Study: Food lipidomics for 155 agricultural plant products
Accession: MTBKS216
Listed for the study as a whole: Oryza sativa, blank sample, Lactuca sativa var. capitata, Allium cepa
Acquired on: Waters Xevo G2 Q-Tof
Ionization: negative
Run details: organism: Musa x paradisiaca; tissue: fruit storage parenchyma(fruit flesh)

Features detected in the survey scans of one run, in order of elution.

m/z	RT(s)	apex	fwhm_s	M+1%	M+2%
195.8091	361	5.6e2	2	-	-
322.7163	361	5.2e2	6	-	-
115.9205	361	2.3e2	2	-	-
134.0299	361	2.2e2	2	-	-
697.4895	361	5.2e2	1	-	-
835.6227	361	7.3e2	3	-	-
875.6320	361	6.0e2	2	-	-
299.2024	361	5.2e2	5	23	-
947.7198	361	4.5e2	4	-	-
1139.7108	361	3.2e2	4	26	-
1099.7474	361	2.9e2	3	102	-
924.6056	361	7.3e2	5	-	-
137.0314	361	5.3e2	2	-	-
1078.7257	361	4.5e2	2	-	-
1089.7687	361	4.4e2	2	-	-
859.6546	361	3.5e2	4	-	-
1104.7316	362	4.6e2	3	-	-
848.6344	362	3.4e2	3	-	-
983.7303	362	6.0e2	3	-	-
221.8374	362	4.1e2	4	-	-
870.6141	362	3.0e2	4	-	-
144.8819	362	5.4e2	5	-	-
885.6351	362	5.3e2	2	-	-
890.6959	362	3.1e2	2	-	-
922.6871	362	2.3e2	2	-	-
926.5874	363	5.5e2	4	-	-
1105.7500	363	5.4e2	3	-	-
946.5923	363	3.7e2	2	-	-
984.7278	363	2.7e2	4	-	-
106.0391	364	3.3e2	5	-	-
874.6255	364	3.8e2	4	-	-
892.6997	364	2.9e2	3	-	-
891.6851	364	2.5e2	3	-	-
102.9310	364	2.0e2	3	-	-
1088.7599	365	7.4e2	2	-	-
846.6461	365	5.2e2	3	-	-
101.9352	365	3.5e2	2	-	-
698.4888	365	3.3e2	3	-	-
926.5545	365	2.7e2	5	-	-
902.7198	365	3.7e2	3	-	-
1075.7463	365	3.1e2	4	-	-
428.6306	365	2.1e2	2	-	-
219.8462	365	6.4e2	3	-	-
884.6173	365	4.1e2	2	-	-
159.9816	365	3.8e2	2	-	-
670.4561	365	3.6e2	2	-	-
197.8102	365	5.2e2	2	-	-
320.7130	365	4.7e2	1	-	-
255.8250	365	2.0e2	2	-	-
286.7555	365	2.0e2	3	-	-
925.6051	366	4.1e2	4	-	-
191.0187	366	2.5e2	2	-	-
1032.7439	366	5.2e2	2	-	-
731.6450	366	4.0e2	4	-	-
829.6512	366	2.6e2	5	-	-
162.8384	366	2.0e2	3	-	-
873.6584	366	3.8e2	4	-	-
697.4783	366	6.2e2	3	-	-
672.4728	366	5.7e2	6	-	-
669.4612	366	5.1e2	7	-	-
900.7149	366	3.9e2	1	-	-
885.6540	366	3.8e2	2	-	-
221.8413	367	4.6e2	5	-	-
159.9757	367	3.2e2	2	-	-
144.9204	367	2.2e2	3	-	-
121.0390	367	2.1e2	3	-	-
872.6783	367	6.8e2	3	-	-
669.4516	367	5.6e2	7	-	-
1032.7562	367	5.1e2	3	-	-
134.8952	367	4.7e2	1	-	-
696.4756	367	3.2e2	3	-	-
732.6236	367	6.7e2	2	-	-
696.6590	368	6.8e2	2	-	-
733.6251	368	6.3e2	4	-	-
320.7199	368	3.4e2	2	-	-
873.6765	368	3.4e2	3	-	-
121.0312	368	2.2e2	2	-	-
883.6755	368	5.6e2	5	-	-
898.6578	368	4.5e2	5	-	-
839.6424	368	3.0e2	3	-	-
130.0368	368	2.4e2	3	-	-
673.4900	369	4.6e2	8	-	-
696.6482	369	4.1e2	3	-	-
134.0329	369	2.4e2	3	-	-
671.4601	369	7.2e2	4	-	-
714.6602	369	6.6e2	4	-	-
133.0117	369	3.3e2	3	-	-
874.6864	369	2.6e2	2	-	-
911.6351	369	2.5e2	5	-	-
900.6752	369	2.2e2	3	-	-
868.6164	369	2.1e2	2	-	-
322.7174	370	3.0e2	4	-	-
907.6910	370	4.1e2	7	-	-
912.7160	370	3.4e2	4	-	-
1057.7634	371	4.2e2	4	-	-
897.6978	371	2.9e2	3	-	-
1058.7493	371	2.8e2	5	-	-
1029.7611	372	6.6e2	5	-	-
814.6225	372	5.5e2	4	-	-
815.6495	372	2.2e2	6	-	-
